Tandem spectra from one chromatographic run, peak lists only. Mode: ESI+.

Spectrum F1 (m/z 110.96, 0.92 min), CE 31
mz: 83.15,93.17,69.16,111.18,81.93,68.12,67.22,103.27,55.19,92.40
rel_int: 100,69,48,20,19,19,16,12,9,8

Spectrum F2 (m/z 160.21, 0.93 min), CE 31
mz: 101.07,60.15,83.02,102.08,61.18,55.15
rel_int: 100,72,5,4,2,2

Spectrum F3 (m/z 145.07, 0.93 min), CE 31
mz: 85.13,127.17,99.09,86.18,103.22,126.17
rel_int: 100,64,8,6,4,2

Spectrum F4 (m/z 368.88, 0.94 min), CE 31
mz: 359.82,337.84,189.04,350.95,161.12,143.07,360.73,304.09
rel_int: 100,29,15,9,7,3,3,2

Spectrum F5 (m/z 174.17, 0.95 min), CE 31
mz: 114.08,155.79,70.14,112.09
rel_int: 100,15,5,4

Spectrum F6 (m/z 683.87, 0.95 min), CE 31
mz: 486.71,324.95,648.69,647.62,428.91,485.78,504.73,666.72,653.09,491.83
rel_int: 100,46,39,10,5,5,5,4,3,2

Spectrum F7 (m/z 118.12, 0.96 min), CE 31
mz: 72.10
rel_int: 100

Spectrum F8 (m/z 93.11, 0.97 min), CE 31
mz: 75.08,57.15,73.75
rel_int: 100,21,5

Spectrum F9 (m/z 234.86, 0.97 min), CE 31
mz: 118.07,217.13,72.21
rel_int: 100,5,3

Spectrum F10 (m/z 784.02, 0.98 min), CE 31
mz: 324.87,486.69,648.85,485.87,270.93,289.01,666.78,504.71,342.86,648.15
rel_int: 100,71,11,11,6,5,4,4,3,2

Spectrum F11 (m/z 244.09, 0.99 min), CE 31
mz: 112.11
rel_int: 100

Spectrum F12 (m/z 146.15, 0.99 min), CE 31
mz: 128.16,87.09,104.10,129.05,86.21,85.13,127.10,60.14,88.17,105.21
rel_int: 100,91,77,52,34,19,18,15,4,4

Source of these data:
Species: Rattus norvegicus
Acquired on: Thermo Q Exactive Orbitrap
Sample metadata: material: brain tissue; method: positive mode, reversed phase C18-PFP; chromatography: Reversed phase; ACE Excel 2 C18-PFP (100 x 2.1mm, 2um)
Project: Cocaine administration and withdrawal
